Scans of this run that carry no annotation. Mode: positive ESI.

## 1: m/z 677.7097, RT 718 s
- 677.7079 (100)
- 409.2655 (4)
- 675.6537 (4)
- 526.3459 (4)
- 431.2825 (4)
- 576.3835 (4)
- 496.3235 (4)
- 438.2899 (4)
- 675.8450 (3)
- 525.3605 (3)
- 460.3022 (3)
- 403.2494 (3)
- 518.3414 (3)
- 577.3771 (3)
- 371.2343 (3)
- 540.8569 (3)
- 389.2411 (3)
- 554.3666 (3)
- 424.2728 (3)
- 497.3159 (3)
- 548.3483 (3)
- 270.9807 (3)
- 612.9166 (3)
- 467.3152 (2)
- 612.3992 (2)
- 606.3917 (2)
- 409.7673 (2)
- 563.3717 (2)

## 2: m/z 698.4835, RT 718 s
- 496.3293 (100)
- 438.2841 (70)
- 695.7249 (68)
- 438.7946 (65)
- 677.9661 (65)
- 696.2435 (64)
- 554.3671 (61)
- 695.4733 (60)
- 583.8965 (59)
- 679.4543 (56)
- 226.9511 (55)
- 583.3906 (53)
- 476.2909 (52)
- 447.2776 (51)
- 409.2642 (49)
- 621.4098 (48)
- 467.8130 (47)
- 612.4187 (47)
- 612.9174 (42)
- 695.9809 (42)
- 505.3146 (41)
- 554.8760 (41)
- 467.3087 (39)
- 641.4247 (34)
- 389.2384 (33)
- 642.4294 (32)
- 380.2414 (31)
- 349.1901 (31)

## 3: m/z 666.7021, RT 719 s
- 666.7020 (100)
- 270.9786 (6)
- 475.2961 (5)
- 555.3696 (5)
- 518.3559 (4)
- 438.7839 (4)
- 598.4082 (4)
- 439.2787 (4)

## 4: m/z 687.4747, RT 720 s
- 684.4648 (100)
- 684.7055 (95)
- 684.9623 (77)
- 438.2881 (69)
- 612.4125 (53)
- 467.3106 (49)
- 685.4360 (48)
- 525.3465 (46)
- 380.2518 (43)
- 467.8022 (41)
- 438.7954 (41)
- 483.3093 (40)
- 447.2893 (40)
- 496.8338 (40)
- 371.2434 (39)
- 454.2833 (38)
- 583.3923 (36)
- 554.8760 (35)
- 570.3622 (35)
- 583.8835 (34)
- 666.9529 (34)
- 554.3783 (34)
- 454.7812 (33)
- 409.2614 (33)
- 425.2654 (33)
- 425.7659 (33)
- 599.3956 (33)
- 684.8542 (32)

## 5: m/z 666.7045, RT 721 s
- 666.7007 (100)
- 216.9194 (6)
- 135.0038 (5)
- 99.0809 (5)
- 613.4140 (5)
- 395.2471 (4)
- 569.3888 (4)
- 87.0436 (4)
- 663.4461 (4)
- 186.1292 (4)
- 90.9791 (3)

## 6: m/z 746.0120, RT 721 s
- 743.5083 (100)
- 725.4844 (98)
- 743.0009 (94)
- 725.7458 (90)
- 743.7579 (84)
- 725.2356 (71)
- 743.2490 (64)
- 117.0915 (63)
- 725.9948 (49)
- 621.4200 (49)
- 496.3289 (47)
- 175.1316 (47)
- 554.3679 (47)
- 438.2854 (46)
- 714.2383 (44)
- 518.3522 (43)
- 188.1027 (40)
- 402.2671 (39)
- 467.3193 (37)
- 583.3869 (33)
- 226.9525 (32)
- 710.7315 (31)
- 710.9731 (31)
- 409.2657 (31)
- 380.7486 (30)
- 569.3857 (30)
- 460.8026 (29)
- 496.8324 (29)

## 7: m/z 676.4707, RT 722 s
- 525.3495 (100)
- 673.9669 (85)
- 496.3275 (72)
- 554.3773 (65)
- 613.4083 (65)
- 380.2467 (64)
- 525.8593 (64)
- 519.3409 (60)
- 489.3229 (59)
- 606.3961 (59)
- 505.3383 (56)
- 467.3128 (55)
- 583.3876 (51)
- 389.2471 (51)
- 409.2759 (51)
- 621.4199 (50)
- 673.4665 (50)
- 270.9752 (47)
- 226.9538 (45)
- 518.3306 (44)
- 117.0912 (43)
- 438.2932 (42)
- 158.9672 (41)
- 554.8744 (41)
- 215.1470 (39)
- 548.8557 (39)
- 667.4302 (39)
- 460.3109 (39)

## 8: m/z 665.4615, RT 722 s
- 129.9863 (100)
- 438.2902 (71)
- 226.9516 (68)
- 424.2742 (65)
- 117.0902 (64)
- 135.0047 (62)
- 158.9651 (62)
- 108.0847 (57)
- 467.3130 (51)
- 409.2599 (50)
- 395.2625 (49)
- 526.3397 (48)
- 518.8433 (46)
- 663.1933 (46)
- 475.3044 (45)

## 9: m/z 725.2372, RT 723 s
- 725.2393 (100)
- 722.4703 (10)
- 722.6732 (8)
- 722.8760 (8)
- 710.7169 (7)
- 721.9842 (6)
- 475.3157 (5)
- 713.6712 (5)
- 671.9579 (5)
- 686.4534 (5)
- 688.9623 (5)
- 721.7186 (5)
- 540.3549 (4)
- 613.4044 (4)
- 403.2465 (4)
- 496.3334 (4)
- 216.9243 (4)
- 577.3680 (4)
- 555.8690 (4)
- 584.3846 (4)
- 721.4969 (4)
- 685.4254 (4)
- 541.3488 (4)
- 688.4496 (4)
- 723.0688 (4)
- 186.1263 (4)
- 562.3674 (4)
- 117.0904 (4)

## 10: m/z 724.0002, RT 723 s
- 722.4643 (100)
- 722.2751 (71)
- 721.4940 (71)
- 722.2371 (60)
- 721.9826 (53)
- 721.7368 (45)
- 688.4578 (41)
- 175.1311 (37)
- 554.3692 (36)
- 688.7128 (34)
- 688.9600 (33)
- 721.2274 (33)
- 497.3201 (32)
- 540.3694 (30)
- 665.4372 (30)
- 226.9518 (29)
- 461.2902 (28)
- 233.1708 (26)
- 216.9236 (25)
- 591.3937 (24)
- 135.0018 (23)
- 453.2910 (23)
- 505.3114 (22)
- 533.3401 (22)
- 710.9799 (22)
- 569.3801 (21)
- 710.4804 (21)
- 598.9010 (21)

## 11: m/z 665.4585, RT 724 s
- 135.0038 (100)
- 402.2631 (77)
- 226.9517 (71)
- 216.9227 (65)
- 496.3365 (56)
- 380.2511 (46)
- 583.9039 (44)
- 158.9627 (39)
- 663.4784 (39)
- 482.3157 (39)
- 468.2913 (34)
- 265.9599 (33)
- 410.2610 (31)
- 179.1152 (29)

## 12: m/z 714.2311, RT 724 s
- 714.2354 (100)
- 710.7213 (41)
- 710.9783 (36)
- 711.2220 (22)
- 699.9656 (21)
- 699.7188 (20)
- 710.4844 (15)
- 699.4698 (14)
- 677.7120 (13)
- 711.7308 (13)
- 710.8871 (10)
- 620.4161 (10)
- 562.3627 (9)
- 700.2275 (9)
- 711.4794 (8)
- 475.3034 (8)
- 424.2764 (7)
- 671.4514 (7)
- 315.0049 (7)
- 395.2480 (7)
- 699.6512 (6)
- 388.2415 (6)
- 548.3458 (6)
- 233.1748 (6)
- 135.0010 (6)
- 642.4462 (6)
- 677.4547 (6)
- 331.1993 (5)

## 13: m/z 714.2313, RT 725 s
- 714.2330 (100)
- 710.9857 (32)
- 711.2337 (20)
- 710.7276 (17)
- 699.7177 (16)
- 699.4649 (15)
- 711.4703 (14)
- 699.9786 (13)
- 677.9587 (10)
- 700.4713 (9)
- 711.7272 (9)
- 700.2159 (9)
- 699.2712 (9)
- 698.8571 (9)
- 677.4586 (8)
- 135.0008 (8)
- 710.4792 (8)
- 117.0896 (8)
- 395.2441 (7)
- 475.3033 (7)
- 175.1333 (7)
- 555.3557 (7)
- 656.4454 (6)
- 99.0810 (6)
- 562.3685 (6)
- 504.3340 (6)
- 699.0524 (5)
- 157.1196 (5)

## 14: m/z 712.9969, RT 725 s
- 710.7216 (100)
- 711.4822 (75)
- 710.4778 (73)
- 710.9792 (70)
- 699.7195 (60)
- 711.2266 (60)
- 677.7064 (54)
- 135.0037 (38)
- 699.9669 (36)
- 699.4716 (33)
- 677.4573 (30)
- 700.4792 (29)
- 688.9418 (26)
- 417.2711 (23)
- 569.3897 (22)
- 709.9780 (21)
- 381.2349 (21)
- 446.7946 (21)
- 710.6560 (21)
- 117.0915 (20)
- 494.6525 (20)
- 555.3647 (20)
- 710.8600 (20)
- 409.2637 (19)
- 455.2937 (19)
- 470.3090 (19)
- 504.3327 (19)
- 233.1797 (18)

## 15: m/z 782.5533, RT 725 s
- 780.5267 (100)
- 780.2756 (94)
- 780.0235 (69)
- 184.0733 (61)
- 780.7738 (45)
- 737.4957 (37)
- 525.3508 (36)
- 438.2903 (33)
- 496.3268 (33)
- 146.9809 (29)
- 117.0914 (29)
- 781.0184 (28)
- 409.2597 (28)
- 505.3410 (27)
- 554.3700 (27)
- 769.2666 (27)
- 621.4073 (24)
- 270.9781 (23)
- 583.3827 (23)
- 769.7618 (23)
- 747.5029 (22)
- 563.3759 (22)
- 722.4725 (22)
- 496.8228 (20)
- 747.7504 (20)
- 467.3167 (19)
- 612.4162 (19)
- 438.7885 (18)

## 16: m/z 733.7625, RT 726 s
- 714.2302 (100)
- 714.4879 (63)
- 732.2482 (62)
- 713.9805 (60)
- 731.4746 (47)
- 554.3787 (45)
- 226.9532 (42)
- 175.1306 (38)
- 431.2800 (37)
- 731.2755 (35)
- 679.4587 (34)
- 714.7271 (34)
- 731.9992 (34)
- 216.9235 (34)
- 117.0919 (32)
- 99.0810 (28)
- 270.9753 (28)
- 714.9911 (27)
- 504.3247 (27)
- 135.0030 (26)
- 81.0312 (26)
- 144.0777 (26)
- 731.6830 (25)
- 525.3522 (25)
- 722.6671 (25)
- 612.9117 (24)
- 641.9313 (24)
- 168.1062 (23)

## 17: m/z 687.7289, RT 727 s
- 684.9691 (100)
- 685.2151 (81)
- 684.7260 (70)
- 685.4380 (68)
- 438.2876 (67)
- 525.3488 (66)
- 583.3980 (63)
- 380.2523 (63)
- 496.3254 (51)
- 496.8282 (50)
- 226.9533 (49)
- 641.9497 (49)
- 144.0773 (47)
- 612.4166 (45)
- 216.9215 (43)
- 505.3339 (43)
- 525.8535 (42)
- 684.4718 (42)
- 409.2681 (39)
- 583.8935 (39)
- 438.7996 (37)
- 679.4564 (37)
- 657.4218 (35)
- 389.2477 (33)
- 684.6487 (33)
- 642.4418 (32)
- 685.3710 (32)
- 133.0876 (31)

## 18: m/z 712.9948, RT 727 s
- 710.7321 (100)
- 699.7265 (56)
- 699.4828 (54)
- 710.4817 (50)
- 710.9852 (50)
- 711.2234 (45)
- 677.7198 (43)
- 184.0746 (38)
- 678.2053 (30)
- 699.9724 (28)
- 175.1320 (27)
- 497.3233 (25)
- 678.4538 (25)
- 533.8478 (25)
- 117.0889 (24)
- 135.0038 (21)
- 651.4437 (20)
- 696.6522 (20)
- 709.9686 (20)
- 695.9698 (20)
- 464.9737 (20)
- 453.2854 (19)
- 411.9243 (19)
- 711.4839 (19)
- 543.0188 (18)

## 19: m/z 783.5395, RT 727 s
- 184.0733 (100)
- 783.5360 (45)
- 780.5438 (29)
- 146.9822 (22)
- 597.4860 (20)
- 781.5528 (18)
- 721.4847 (13)
- 780.2724 (12)
- 780.7673 (7)
- 780.0219 (7)
- 598.4903 (7)
- 185.0766 (7)
- 467.3090 (7)
- 722.4829 (7)
- 575.4986 (6)
- 747.2527 (5)
- 467.8149 (4)
- 679.4594 (4)
- 576.5060 (4)
- 769.5004 (4)
- 117.0922 (4)
- 723.4901 (4)
- 461.2044 (3)
- 747.0032 (3)
- 175.1322 (3)
- 226.9533 (3)
- 599.4937 (3)
- 737.4960 (3)

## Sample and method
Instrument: maXis
Study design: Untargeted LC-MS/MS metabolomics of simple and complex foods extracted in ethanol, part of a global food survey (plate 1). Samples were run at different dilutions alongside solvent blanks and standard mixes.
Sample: method: C18 RP-UHPLC, positive mode, maXis Impact; run type: blank
Data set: FOOD Project - Plate 1
